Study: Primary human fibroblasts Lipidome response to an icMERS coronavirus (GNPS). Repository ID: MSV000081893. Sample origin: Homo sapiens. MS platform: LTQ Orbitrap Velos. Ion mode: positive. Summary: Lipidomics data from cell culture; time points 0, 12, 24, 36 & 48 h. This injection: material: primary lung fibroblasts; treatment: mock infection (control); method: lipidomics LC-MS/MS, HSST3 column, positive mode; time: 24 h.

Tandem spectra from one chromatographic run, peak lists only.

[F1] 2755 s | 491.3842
large, > 50 %: 473.480
medium, 10–50 %: 431.397, 433.516, 474.510, 434.473, 455.426
small, ≤ 10 %: 417.397, 435.402, 482.824, 459.477, 472.530, 403.166, 445.437, 463.566, 415.429

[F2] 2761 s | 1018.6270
large, > 50 %: 856.757
medium, 10–50 %: 857.690

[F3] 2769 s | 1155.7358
large, > 50 %: 1137.993, 1119.687, 1138.677, 1118.390
medium, 10–50 %: 817.521, 675.737, 917.645, 799.365, 678.790, 874.782, 1123.806, 588.755, 526.758, 1021.957, 1070.776, 1015.824, 845.528, 748.721, 555.404, 775.798, 967.946, 791.426, 1091.883, 307.286, 335.178, 1017.957, 597.539, 237.736

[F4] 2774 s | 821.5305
large, > 50 %: 339.289
medium, 10–50 %: 184.073, 227.200, 385.273, 311.237, 255.232, 309.280, 199.168
small, ≤ 10 %: 483.252, 293.226, 821.529, 734.475, 133.085, 106.891, 649.513, 109.101, 120.966, 367.264, 256.237, 228.200, 269.226, 512.154, 247.241, 761.616, 97.071, 420.250, 246.024, 167.020

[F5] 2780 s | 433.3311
large, > 50 %: 98.984
medium, 10–50 %: 149.023, 210.950, 177.091, 208.953, 195.101
small, ≤ 10 %: 109.101, 149.096, 123.117, 95.085, 118.123, 316.347, 111.116, 315.343

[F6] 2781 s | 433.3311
large, > 50 %: 275.119, 289.141, 195.100
medium, 10–50 %: 141.102, 321.012, 127.082, 322.968, 415.442, 307.342, 293.281, 85.118, 149.120, 99.107
small, ≤ 10 %: 177.096, 311.287, 416.403, 319.027, 375.400, 210.972, 349.333, 345.267, 377.425, 359.397, 191.117, 208.974, 397.403

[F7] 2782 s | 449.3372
large, > 50 %: 431.505
medium, 10–50 %: 391.452
small, ≤ 10 %: 432.340, 123.050, 389.462, 151.156, 433.190, 392.913, 165.193, 291.250, 109.151

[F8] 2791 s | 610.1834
large, > 50 %: 285.009, 355.069
medium, 10–50 %: 221.084, 299.061, 149.044, 239.094, 281.050, 400.984, 418.994, 344.975, 167.055, 266.998
small, ≤ 10 %: 415.035, 225.042, 283.263, 326.964, 227.200, 359.028, 268.977, 184.073, 255.231

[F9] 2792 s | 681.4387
large, > 50 %: 184.073
medium, 10–50 %: 556.468, 557.472
small, ≤ 10 %: 227.200, 185.077, 363.171, 681.434, 283.262

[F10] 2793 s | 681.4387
large, > 50 %: 557.623, 556.607
medium, 10–50 %: 184.087, 663.684, 664.701, 625.273, 623.686, 662.908, 621.610, 569.563, 363.362, 649.665, 673.353, 419.344, 227.231, 645.319, 646.750
small, ≤ 10 %: 636.757, 605.623, 540.612, 593.638, 619.535, 309.371, 383.274, 396.386, 462.878, 479.369, 607.638

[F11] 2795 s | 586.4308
large, > 50 %: 154.120, 418.364, 123.115, 140.142, 93.117, 297.726, 109.101, 342.358, 180.232, 106.970, 158.933, 550.688, 401.267

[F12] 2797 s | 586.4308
large, > 50 %: 568.504, 569.430
medium, 10–50 %: 554.594, 474.468, 551.301
small, ≤ 10 %: 455.557, 531.449, 527.475, 526.471, 567.623, 447.394, 542.377, 540.513, 530.432, 501.255, 525.573, 544.402, 419.507, 442.452, 577.610, 543.446, 343.974, 528.587, 291.268, 559.740, 192.180, 283.295, 316.274

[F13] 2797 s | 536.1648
large, > 50 %: 299.061, 281.051, 149.044
medium, 10–50 %: 415.036, 344.975, 359.028, 167.055, 223.063, 221.084
small, ≤ 10 %: 341.017, 239.094, 326.965, 104.107

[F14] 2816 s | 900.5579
large, > 50 %: 184.073
medium, 10–50 %: 281.246, 309.277, 133.086
small, ≤ 10 %: 95.085, 161.958, 496.763, 233.830, 438.960, 424.004, 549.597, 181.086, 224.205, 424.193

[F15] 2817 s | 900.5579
large, > 50 %: 883.445, 882.550, 715.727, 281.314, 309.317
medium, 10–50 %: 640.635, 884.306, 815.832, 865.733, 869.027, 841.655, 714.690, 699.319, 799.619, 788.296, 838.762, 824.794, 773.174, 654.841, 864.575, 770.759, 588.305, 683.595, 870.075, 813.625, 892.357, 842.534, 782.602

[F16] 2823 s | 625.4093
large, > 50 %: 607.463
medium, 10–50 %: 533.392, 517.434, 515.393
small, ≤ 10 %: 251.030, 503.438, 341.108, 411.355, 569.414, 387.276, 201.057, 608.360

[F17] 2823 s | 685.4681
large, > 50 %: 359.028, 430.088, 360.028, 356.069, 355.069, 429.087
medium, 10–50 %: 341.017, 342.017, 149.044, 221.084, 225.042, 184.073, 239.094, 222.084, 300.061, 299.061, 285.008, 226.043, 281.051, 400.983, 476.001, 241.215
small, ≤ 10 %: 240.095, 401.987, 167.055, 223.064, 418.996, 419.998

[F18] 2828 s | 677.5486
large, > 50 %: 184.073
medium, 10–50 %: 185.077, 186.077

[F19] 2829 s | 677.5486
large, > 50 %: 184.051
medium, 10–50 %: 185.027, 659.642, 186.034
small, ≤ 10 %: 658.655

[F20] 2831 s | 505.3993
large, > 50 %: 487.483
medium, 10–50 %: 445.444, 469.566, 447.328, 449.300
small, ≤ 10 %: 407.405, 459.532, 488.477, 417.314, 431.385, 497.069, 473.535, 448.531, 429.513, 463.401

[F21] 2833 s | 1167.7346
large, > 50 %: 535.620, 695.688, 576.480, 1132.832, 899.053, 859.817, 1017.765, 903.681, 1055.970, 705.610
medium, 10–50 %: 1092.000, 679.315, 1129.867, 600.161, 878.978, 406.440, 883.805, 676.317, 1025.920, 697.891, 1124.598, 998.769, 366.335, 368.445, 953.947, 925.649, 929.835, 966.452

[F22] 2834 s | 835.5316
large, > 50 %: 184.073
medium, 10–50 %: 748.492, 652.495, 652.583, 207.997, 185.076
small, ≤ 10 %: 146.982, 356.070, 651.497, 650.519, 479.191, 355.068, 776.587, 357.065, 149.045, 777.492, 221.083, 567.445, 776.514, 125.001, 549.484, 227.197, 133.086, 431.499, 120.966, 361.906

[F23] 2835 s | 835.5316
large, > 50 %: 776.636, 748.646
medium, 10–50 %: 650.647, 817.713, 497.370, 750.683, 356.212, 775.644, 475.367, 818.640, 357.145, 777.629
small, ≤ 10 %: 358.172, 355.121, 505.331, 479.321, 652.700, 649.722, 523.440, 184.109, 697.676, 719.612, 432.451, 747.685, 603.635, 549.700, 282.186, 580.005

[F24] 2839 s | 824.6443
large, > 50 %: 255.205, 227.157
small, ≤ 10 %: 807.754, 765.579, 806.668, 359.244, 387.362

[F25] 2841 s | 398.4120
large, > 50 %: 380.414, 381.379
medium, 10–50 %: 299.216
small, ≤ 10 %: 342.317, 363.395, 356.416, 366.447, 338.373, 199.155, 298.368

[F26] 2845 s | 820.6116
large, > 50 %: 255.200, 227.170
medium, 10–50 %: 803.679
small, ≤ 10 %: 802.744, 481.373

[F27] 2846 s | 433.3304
large, > 50 %: 98.984
medium, 10–50 %: 149.059, 210.949, 150.063, 208.953
small, ≤ 10 %: 109.101, 123.117, 149.023, 95.085, 137.132, 97.101, 111.116, 121.028

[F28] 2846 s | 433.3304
large, > 50 %: 289.081, 275.182, 320.984, 322.939, 415.397
medium, 10–50 %: 141.084, 127.110, 149.000, 307.180, 293.208, 85.119, 416.381, 319.006
small, ≤ 10 %: 375.396, 211.000, 274.340, 359.350, 321.994, 208.991, 123.100, 345.205, 166.125, 397.367, 349.401, 387.467, 150.070, 323.982, 167.095

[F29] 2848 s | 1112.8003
large, > 50 %: 283.263, 227.200, 255.231
small, ≤ 10 %: 111.044

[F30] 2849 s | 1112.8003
large, > 50 %: 283.267, 255.244
medium, 10–50 %: 1095.920, 227.218
small, ≤ 10 %: 515.568, 1094.566, 487.478

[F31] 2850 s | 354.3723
large, > 50 %: 336.319
medium, 10–50 %: 284.299, 312.374, 337.280, 267.087, 268.336, 294.255, 321.352
small, ≤ 10 %: 103.065, 175.138, 285.237, 319.368, 298.300, 296.282, 295.300, 123.035, 125.158, 270.321

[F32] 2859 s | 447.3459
large, > 50 %: 307.172, 141.067, 289.096
medium, 10–50 %: 99.082
small, ≤ 10 %: 429.427, 431.168, 148.994, 166.959

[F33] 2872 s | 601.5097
large, > 50 %: 314.252, 315.258, 313.274
medium, 10–50 %: 583.487
small, ≤ 10 %: 270.281, 584.601, 204.112, 269.304, 203.166, 271.332

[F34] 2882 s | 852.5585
large, > 50 %: 765.561
medium, 10–50 %: 834.740, 793.673, 835.866
small, ≤ 10 %: 766.451, 184.057, 667.709, 767.677, 794.789

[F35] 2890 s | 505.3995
large, > 50 %: 487.513
medium, 10–50 %: 445.492, 447.497
small, ≤ 10 %: 407.441, 488.591, 497.045, 417.163, 449.378, 448.438, 391.437, 321.393, 255.238, 221.195

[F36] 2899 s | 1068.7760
large, > 50 %: 283.263, 227.200
medium, 10–50 %: 255.231

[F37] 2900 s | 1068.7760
large, > 50 %: 283.241
medium, 10–50 %: 227.171, 255.183, 1051.841

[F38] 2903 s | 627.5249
large, > 50 %: 314.341
medium, 10–50 %: 627.524, 95.085, 340.292
small, ≤ 10 %: 109.101, 341.295, 91.054, 119.085, 105.070, 339.289, 93.070, 131.085, 133.101, 96.089, 121.101, 97.101, 135.116, 123.117, 117.070, 145.101, 107.085, 120.089, 110.104, 92.058, 132.088, 122.104

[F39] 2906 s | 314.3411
large, > 50 %: 296.356

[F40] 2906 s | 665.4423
large, > 50 %: 541.476, 540.473, 551.327
medium, 10–50 %: 184.073, 607.390, 146.981, 495.264, 497.272, 553.337, 496.267, 419.401, 185.077
small, ≤ 10 %: 609.406, 186.077, 417.422, 552.333, 227.201, 283.263, 605.506, 433.417, 519.488, 651.125, 474.668, 311.226, 499.467, 641.995, 466.261, 194.166

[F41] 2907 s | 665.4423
large, > 50 %: 541.589, 540.591, 609.516
medium, 10–50 %: 607.498, 647.698, 608.629, 646.849
small, ≤ 10 %: 648.652, 591.559, 630.715, 605.586, 553.483, 184.030, 633.589, 629.667, 533.689, 393.399, 589.647, 552.652, 632.443, 657.132

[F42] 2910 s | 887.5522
large, > 50 %: 627.596
medium, 10–50 %: 626.649, 625.591, 869.722
small, ≤ 10 %: 855.728

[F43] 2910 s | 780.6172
large, > 50 %: 255.231, 227.200, 184.073
small, ≤ 10 %: 185.077, 186.077

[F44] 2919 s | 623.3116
large, > 50 %: 606.200
medium, 10–50 %: 267.260, 567.395, 322.003
small, ≤ 10 %: 604.502

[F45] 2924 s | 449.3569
large, > 50 %: 431.482, 291.193, 290.231, 141.102
medium, 10–50 %: 142.143, 289.296, 309.253, 391.449, 308.263, 85.110
small, ≤ 10 %: 143.138, 430.501, 407.494, 123.075, 393.382, 307.251, 86.095, 100.132, 433.256, 417.464, 432.335, 403.478, 179.228, 193.242, 337.376, 149.160, 125.127

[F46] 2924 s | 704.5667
large, > 50 %: 184.073
medium, 10–50 %: 185.077, 186.077

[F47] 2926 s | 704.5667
large, > 50 %: 184.079
medium, 10–50 %: 185.053, 186.080, 686.693
small, ≤ 10 %: 685.728, 187.006, 309.355, 687.708, 692.777

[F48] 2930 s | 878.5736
large, > 50 %: 791.724, 860.837, 861.845
medium, 10–50 %: 820.848, 846.711, 287.040, 843.777, 679.486, 605.685, 577.664, 623.664, 818.548, 801.743, 575.593, 227.211, 546.974, 269.244, 553.783, 842.745, 706.602, 815.771, 829.090, 792.551, 811.041, 184.053, 616.623, 765.424, 638.244

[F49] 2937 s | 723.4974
large, > 50 %: 540.474
medium, 10–50 %: 146.981, 541.477, 184.073
small, ≤ 10 %: 664.466, 500.482

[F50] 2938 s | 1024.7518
large, > 50 %: 283.263, 227.200, 255.231
small, ≤ 10 %: 309.278, 111.044

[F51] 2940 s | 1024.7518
large, > 50 %: 283.231, 255.204
medium, 10–50 %: 227.155, 1007.788
small, ≤ 10 %: 543.511
